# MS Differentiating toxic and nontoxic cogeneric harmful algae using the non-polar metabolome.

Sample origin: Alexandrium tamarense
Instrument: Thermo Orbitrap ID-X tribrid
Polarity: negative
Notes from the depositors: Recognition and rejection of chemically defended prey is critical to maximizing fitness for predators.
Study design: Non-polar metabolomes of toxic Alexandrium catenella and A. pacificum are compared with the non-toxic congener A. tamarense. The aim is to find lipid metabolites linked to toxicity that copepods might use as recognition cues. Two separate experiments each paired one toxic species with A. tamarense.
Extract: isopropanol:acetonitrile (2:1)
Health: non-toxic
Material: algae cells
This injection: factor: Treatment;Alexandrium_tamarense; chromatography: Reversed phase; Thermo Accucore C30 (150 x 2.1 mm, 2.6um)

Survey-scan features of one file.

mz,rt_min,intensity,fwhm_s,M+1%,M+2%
713.558,6.64,1.9e5,3,-,-
1281.832,6.64,1.7e5,3,96,-
1437.886,6.64,1.6e5,3,82,-
1026.734,6.64,1.6e5,2,-,-
1053.619,6.64,1.5e5,3,93,-
685.562,6.64,1.4e5,2,-,-
771.615,6.64,1.3e5,3,-,-
1202.652,6.65,6.1e5,3,93,24
1073.731,6.65,5.7e5,4,81,-
1011.608,6.65,2.4e5,3,71,-
879.492,6.65,1.9e5,3,-,-
704.584,6.65,1.6e5,2,-,-
745.599,6.65,1.3e5,3,-,-
1085.644,6.65,1.2e5,3,-,-
1256.809,6.66,6.7e5,4,79,36
1672.138,6.66,1.1e5,3,-,-
1079.714,6.67,6.6e5,3,22,-
197.808,6.67,2.3e5,4,-,-
173.436,6.67,1.6e5,9,-,-
975.682,6.70,4.4e5,3,52,15
1469.368,6.70,4.3e5,3,127,-
1409.894,6.70,1.9e5,3,103,-
195.811,6.70,1.8e5,4,-,-
1049.731,6.70,1.8e5,4,64,40
950.723,6.70,1.2e5,2,47,-
1335.878,6.71,2.3e5,3,80,34
799.646,6.71,2.1e5,4,61,-
973.736,6.71,1.7e5,4,57,-
612.557,6.71,1.1e5,3,-,-
1319.841,6.71,1.1e5,2,-,-
1987.434,6.71,4.3e5,3,107,95
1182.826,6.72,3.1e5,4,85,23
946.692,6.73,4.3e5,4,53,31
1045.805,6.74,5.5e5,4,58,23
705.576,6.74,4.1e5,3,46,-
975.694,6.74,1.1e5,6,80,-
1937.437,6.74,1.1e5,3,73,-
1021.736,6.74,1.0e5,6,76,-
1099.746,6.75,6.8e5,3,90,22
801.662,6.75,1.9e5,3,55,-
856.689,6.76,4.4e5,4,64,26
1003.713,6.76,4.4e5,4,51,16
1409.894,6.76,4.2e5,4,83,41
1045.532,6.76,2.2e5,3,90,-
903.636,6.76,2.2e5,3,67,-
1365.976,6.76,1.7e5,344,34,-
710.630,6.76,1.5e5,3,51,-
680.631,6.76,1.0e5,3,-,-
720.371,6.77,4.0e5,3,-,-
1245.826,6.77,1.5e5,3,122,42
1143.734,6.77,1.5e5,3,85,-
527.448,6.77,1.0e5,3,-,-
1101.762,6.78,2.7e5,3,75,28
1145.795,6.78,1.6e5,3,67,-
1543.386,6.79,3.3e5,3,143,-
1359.879,6.79,1.6e5,3,89,-
1227.810,6.79,1.3e5,4,94,-
1059.820,6.81,5.6e5,4,73,26
959.739,6.81,1.6e5,3,-,-
1446.906,6.81,1.0e5,3,81,-
1161.739,6.82,1.2e5,3,78,-
958.738,6.82,1.1e5,3,-,-
955.740,6.83,3.7e5,3,62,14
1005.756,6.83,4.7e5,3,84,45
977.709,6.83,3.1e5,6,57,-
803.677,6.83,2.9e5,3,64,-
1722.301,6.83,1.2e5,3,132,-
1157.752,6.83,1.1e5,3,85,-
751.609,6.83,1.1e5,3,-,-
684.547,6.84,6.1e5,2,-,-
1093.719,6.84,1.9e5,3,75,-
1020.608,6.84,1.7e5,3,74,-
467.448,6.84,1.2e5,8,-,-
1349.826,6.85,5.6e5,3,96,45
1045.532,6.85,3.8e5,3,63,35
765.625,6.85,1.8e5,4,-,-
495.479,6.85,1.2e5,6,-,-
607.578,6.86,4.8e5,3,40,-
1183.768,6.86,3.1e5,3,75,40
231.932,6.86,2.1e5,9,-,-
917.652,6.86,1.2e5,3,70,-
1617.405,6.87,3.7e5,3,130,-
1462.883,6.87,2.3e5,3,90,39
1431.949,6.87,2.2e5,3,83,31
1027.725,6.88,5.8e5,7,75,29
1129.760,6.88,3.5e5,3,68,30
1222.857,6.88,1.5e5,4,94,41
1106.789,6.90,2.3e5,3,66,29
754.657,6.90,2.0e5,6,57,-
952.738,6.90,1.2e5,4,77,-
1132.768,6.91,1.0e5,4,-,-
698.630,6.92,1.0e5,6,62,-
978.754,6.92,1.0e5,4,-,-
1210.858,6.93,4.9e5,4,63,30
728.641,6.93,4.4e5,3,42,-
1313.849,6.93,4.3e5,3,93,41
293.176,6.93,3.5e5,33,-,-
905.725,6.93,2.9e5,4,59,-
1011.571,6.93,2.6e5,4,83,-
879.709,6.93,1.6e5,4,75,-
1155.776,6.93,1.1e5,2,-,-
718.612,6.93,1.1e5,2,-,-
1290.869,6.93,1.0e5,3,96,-
1075.815,6.94,1.5e5,3,101,-
1399.922,6.94,1.3e5,6,88,-
1206.828,6.94,1.3e5,3,-,-
1031.743,6.94,1.3e5,3,-,-
159.975,6.94,1.1e5,5,-,-
1205.824,6.94,1.0e5,4,-,-
1073.836,6.95,6.5e5,4,75,31
1222.909,6.95,3.3e5,3,76,33
1401.937,6.95,2.6e5,6,71,35
1032.737,6.95,2.1e5,3,80,-
869.559,6.95,1.7e5,4,61,-
1691.424,6.95,1.4e5,3,145,-
953.529,6.95,1.3e5,3,93,-
405.071,6.95,1.3e5,11,-,-
927.694,6.95,1.1e5,4,73,-
892.376,6.95,1.0e5,2,-,-
345.104,6.95,3.1e5,38,-,-
983.539,6.95,1.5e5,3,-,-
844.595,6.95,1.2e5,4,-,-
953.710,6.95,1.2e5,6,50,-
248.961,6.96,1.1e5,7,-,-
1403.896,6.98,1.8e5,3,94,42
952.708,6.98,1.3e5,3,-,-
1262.941,6.98,1.1e5,3,76,-
956.742,6.98,1.0e5,3,-,-
1377.881,6.99,1.4e5,2,60,-
1089.831,6.99,1.4e5,3,59,-
1087.852,7.01,4.8e5,3,76,24
767.599,7.01,2.0e5,3,61,-
1040.791,7.01,1.9e5,3,57,-
768.446,7.01,1.9e5,3,87,-
1134.794,7.01,1.8e5,5,70,-
1765.443,7.01,1.7e5,3,140,-
668.620,7.01,1.1e5,4,49,-
1315.865,7.02,4.6e5,3,87,42
944.736,7.02,1.8e5,4,78,-
1121.750,7.03,3.6e5,3,73,34
748.403,7.04,2.6e5,4,43,-
665.620,7.04,1.6e5,4,55,-
738.662,7.04,1.3e5,4,47,-
1185.784,7.05,3.7e5,4,85,40
945.683,7.05,3.1e5,3,60,22
712.646,7.05,2.1e5,4,41,-
742.657,7.05,1.2e5,4,-,-
1379.896,7.06,3.0e5,4,107,53
1147.765,7.06,2.3e5,4,84,45
1273.812,7.07,2.6e5,3,71,34
1105.794,7.07,1.5e5,3,71,-
1696.152,7.07,1.3e5,3,114,60
1231.841,7.08,1.6e5,4,77,29
1054.807,7.08,2.6e5,3,62,32
1148.810,7.08,1.6e5,4,65,-
831.636,7.09,6.7e5,4,51,15
958.751,7.10,4.9e5,4,71,21
1596.119,7.10,2.5e5,3,104,51
793.657,7.10,1.2e5,3,-,-
479.091,7.10,1.0e5,9,-,-
713.574,7.12,5.7e5,3,42,10
712.578,7.12,1.4e5,3,-,-
299.099,7.13,6.6e5,37,-,-
933.756,7.13,5.2e5,3,53,21
609.594,7.13,4.4e5,3,40,-
933.683,7.13,1.2e5,3,88,-
1037.780,7.16,1.4e5,4,57,-
944.735,7.16,1.1e5,4,85,-
1060.768,7.17,4.9e5,3,68,24
1557.975,7.18,1.1e5,4,105,75
981.741,7.18,1.1e5,7,73,-
756.673,7.20,1.4e5,5,56,-
1068.822,7.20,1.3e5,6,56,-
694.636,7.20,1.3e5,4,-,-
955.725,7.20,1.1e5,7,49,-
1407.928,7.20,1.6e5,4,95,53
1457.944,7.21,4.5e5,3,103,60
1062.783,7.21,2.0e5,3,53,-
922.402,7.22,5.4e5,3,56,-
158.975,7.22,4.4e5,4,-,-
732.446,7.23,1.6e5,4,76,-
170.833,7.23,1.1e5,3,-,-
958.751,7.24,5.1e5,3,56,18
1431.928,7.24,2.1e5,4,107,-
1624.151,7.28,5.6e5,4,107,61
1357.912,7.28,1.8e5,4,100,47
1082.838,7.29,1.2e5,4,56,-
1433.944,7.30,6.6e5,4,81,49
696.651,7.30,1.3e5,4,41,-
740.678,7.33,1.3e5,5,65,-
776.434,7.33,1.4e5,4,61,-
1451.915,7.33,1.2e5,4,94,-
1457.976,7.33,1.2e5,4,106,58
1080.822,7.33,1.1e5,3,74,-
1062.820,7.34,5.9e5,4,77,31
1371.056,7.35,2.2e5,4,87,55
248.961,7.38,2.8e5,19,-,-
1435.960,7.39,5.8e5,3,94,48
1407.962,7.42,3.5e5,4,92,43
1485.976,7.43,2.2e5,3,95,71
231.932,7.44,1.4e5,3,-,-
1569.980,7.45,1.3e5,6,116,63
967.704,7.45,1.1e5,3,72,-
722.667,7.49,1.0e5,4,43,-
1635.167,7.51,1.2e5,4,139,67
1521.919,7.51,1.1e5,4,103,41
950.433,7.55,1.5e5,4,55,-
158.975,7.55,1.4e5,13,-,-
1649.182,7.59,1.0e5,4,111,-
724.683,7.59,1.2e5,5,-,-
1385.977,7.61,2.8e5,4,94,47
768.709,7.61,1.3e5,4,74,-
1503.981,7.66,1.5e5,4,118,69
1462.008,7.66,1.3e5,4,83,47
1207.755,7.70,2.1e5,3,75,35
1616.115,7.70,1.2e5,3,91,-
1413.975,7.71,3.8e5,4,91,49
1695.041,7.71,2.8e5,4,121,109
1439.991,7.72,1.1e5,3,88,57
945.720,7.72,1.5e5,3,56,-
257.052,7.74,1.4e5,7,-,-
995.735,7.75,2.6e5,4,72,24
1479.150,7.78,1.4e5,4,113,47
1448.004,7.79,1.1e5,4,89,-
1595.009,7.80,2.0e5,4,106,69
1542.101,7.80,1.8e5,4,89,36
1313.943,7.80,1.2e5,5,72,31
1621.024,7.81,3.3e5,4,119,70
1630.153,7.85,2.9e5,4,115,58
384.935,7.85,1.2e5,6,-,-
844.595,7.86,1.9e5,5,-,-
1703.075,7.88,2.0e5,4,105,85
257.052,7.91,1.6e5,7,-,-
921.720,7.91,1.1e5,3,59,-
895.704,7.93,1.0e5,3,65,-
1644.169,7.95,3.0e5,4,117,62
747.609,7.95,2.4e5,3,77,-
1516.055,7.97,1.9e5,4,105,55
158.975,8.01,1.5e5,10,-,-
1390.008,8.01,1.3e5,4,105,54
1822.227,8.01,1.1e5,3,131,77
1235.786,8.02,1.9e5,4,101,53
1687.080,8.02,1.8e5,3,113,65
1456.029,8.05,1.1e5,6,97,54
451.039,8.09,1.1e5,134,-,-
844.595,8.11,2.3e5,2,-,-
452.923,8.11,1.7e5,9,-,-
593.082,8.12,1.1e5,22,-,-
1470.044,8.13,1.0e5,5,86,-
391.001,8.14,1.8e5,146,-,-
358.994,8.20,1.3e5,154,-,-
384.935,8.22,2.5e5,4,-,-
479.091,8.26,1.9e5,7,-,-
345.104,8.27,3.7e5,14,-,-
437.043,8.27,1.2e5,6,-,-
949.751,8.27,1.1e5,4,80,-
257.052,8.28,2.6e5,6,-,-
241.011,8.28,1.1e5,102,-,-
180.973,8.29,3.0e5,20,-,-
405.071,8.29,1.4e5,7,-,-
419.032,8.29,1.3e5,120,-,-
923.735,8.29,1.1e5,4,77,-
323.013,8.30,1.6e5,119,-,-
423.007,8.33,1.8e5,135,-,-
442.894,8.37,1.1e5,7,-,-
520.911,8.39,2.4e5,6,-,-
588.897,8.40,1.7e5,6,-,-
218.989,8.40,1.1e5,41,-,-
308.998,8.41,1.5e5,142,-,-
1610.115,8.50,1.1e5,4,92,75
401.005,8.54,1.0e5,18,-,-
583.038,8.55,1.0e5,150,-,-
519.027,8.57,1.4e5,155,-,-
341.145,8.57,1.3e5,89,-,-
505.011,8.58,1.4e5,122,-,-
1624.131,8.61,1.6e5,5,134,85
569.022,8.63,1.1e5,158,-,-
332.998,8.63,1.1e5,28,-,-
619.020,8.65,1.2e5,64,-,-
455.014,8.66,1.6e5,154,-,-
465.018,8.69,1.1e5,97,-,-
192.989,8.70,1.5e5,151,-,-
520.911,8.74,2.7e5,18,-,-
405.017,8.74,1.7e5,153,-,-
588.897,8.75,1.7e5,17,-,-
537.018,8.77,1.2e5,144,-,-
316.948,8.80,4.7e5,61,-,-
442.894,8.84,1.3e5,18,-,-
1465.970,8.85,2.1e5,326,-,-
373.010,8.86,2.0e5,162,-,-
174.956,8.87,1.3e5,23,-,-
473.005,8.87,1.3e5,149,-,-
226.995,8.87,1.0e5,79,-,-
257.052,8.89,1.4e5,7,-,-
387.026,8.89,1.3e5,130,-,-
337.029,8.89,1.1e5,44,-,-
384.935,8.97,4.5e5,50,-,-
520.911,8.98,3.6e5,21,-,-
374.906,8.99,1.2e5,25,-,-
588.897,9.02,2.7e5,19,-,-
587.013,9.02,1.0e5,131,-,-
440.998,9.03,1.1e5,107,-,-
510.883,9.04,1.7e5,20,-,-
656.885,9.04,1.5e5,17,-,-
259.002,9.07,1.4e5,90,-,-
437.023,9.07,1.4e5,160,-,-
646.856,9.07,1.1e5,17,-,-
578.868,9.10,1.3e5,19,-,-
158.975,9.13,2.4e5,24,-,-
442.894,9.13,2.0e5,22,-,-
601.029,9.13,1.3e5,141,-,-
452.923,9.14,5.0e5,25,-,-
355.019,9.14,1.7e5,143,-,-
291.008,9.18,1.6e5,132,-,-
306.919,9.24,1.4e5,27,-,-
268.986,9.28,1.1e5,115,-,-
417.017,9.33,1.1e5,60,-,-
469.030,9.35,1.3e5,147,-,-
487.020,9.41,1.6e5,163,-,-
276.992,9.42,1.2e5,65,-,-
351.008,9.42,1.1e5,3,-,-
451.002,9.42,1.0e5,67,-,-
300.992,9.43,1.3e5,72,-,-
320.998,9.43,1.1e5,77,-,-
497.025,9.43,1.1e5,18,-,-
563.032,9.43,1.0e5,14,-,-
368.999,9.47,1.1e5,15,-,-
250.995,9.48,1.3e5,120,-,-
579.027,9.48,1.1e5,78,-,-
351.008,9.49,1.2e5,6,-,-
633.036,9.49,1.1e5,43,-,-
218.989,9.51,1.2e5,56,-,-
401.005,9.52,1.0e5,7,-,-
561.036,9.58,1.0e5,19,-,-
501.036,9.60,1.1e5,134,-,-
483.009,9.64,1.1e5,109,-,-
551.037,9.66,1.0e5,23,-,-
204.989,9.66,1.6e5,122,-,-
341.004,9.67,1.8e5,149,-,-
593.082,9.73,1.7e5,50,-,-
597.017,9.76,1.0e5,42,-,-
376.985,9.84,1.0e5,20,-,-
706.812,10.64,1.1e5,82,-,-
636.827,10.69,1.6e5,89,-,-
638.824,10.78,1.2e5,11,-,-
306.919,10.82,2.0e5,99,-,-
248.961,10.84,4.8e5,13,-,-
568.839,10.97,1.3e5,101,-,-
374.906,11.01,2.2e5,109,-,-
578.868,11.04,3.9e5,96,-,-
704.815,11.05,1.7e5,53,-,-
500.853,11.05,1.2e5,99,-,-
609.098,11.05,1.1e5,69,-,-
716.841,11.09,1.3e5,89,-,-
248.961,11.13,4.5e5,15,-,-
384.935,11.16,6.0e5,68,-,-
659.071,11.20,1.2e5,69,-,-
444.891,11.21,1.0e5,101,-,-
625.110,11.29,1.0e5,40,-,-
510.882,11.34,3.7e5,94,-,-
646.856,11.36,4.0e5,89,13,32
714.844,11.36,3.6e5,83,-,-
238.932,11.36,1.1e5,103,-,-
850.819,11.42,2.3e5,76,-,-
248.961,11.46,5.0e5,12,-,-
442.894,11.47,3.1e5,105,-,-
840.790,11.49,1.2e5,69,-,-
772.802,11.52,1.4e5,87,-,-
512.879,11.52,1.3e5,25,-,-
580.865,11.55,1.4e5,91,-,-
782.831,11.68,3.1e5,84,18,-
918.806,11.68,1.8e5,47,-,-
719.858,11.69,1.3e5,8,-,-
218.989,11.69,1.2e5,26,-,-
1054.782,11.70,1.3e5,6,-,-
651.870,11.70,1.1e5,7,-,-
601.029,11.70,1.0e5,7,-,-
986.794,11.71,1.5e5,8,-,-
787.846,11.71,1.4e5,4,-,-
821.840,11.71,1.2e5,4,-,-
1132.798,11.73,2.3e5,6,33,-
1200.786,11.73,1.9e5,6,-,-
725.876,11.73,1.9e5,7,34,-
928.835,11.74,6.3e5,7,24,5
996.823,11.74,4.9e5,6,16,-
1064.810,11.74,3.1e5,6,23,-
690.879,11.74,2.7e5,6,-,-
962.829,11.74,2.0e5,6,-,-
1030.816,11.74,1.6e5,6,-,-
1268.773,11.74,1.4e5,4,-,-
894.841,11.75,2.2e5,5,-,-
826.854,11.75,2.2e5,7,-,-
387.026,11.75,1.2e5,8,-,-
469.030,11.75,1.1e5,11,-,-
276.992,11.75,1.1e5,11,-,-
622.891,11.75,1.0e5,6,-,-
1166.792,11.75,1.0e5,4,-,-
180.973,11.76,3.3e5,8,-,-
758.866,11.76,2.3e5,7,46,-
259.002,11.76,1.5e5,13,-,-
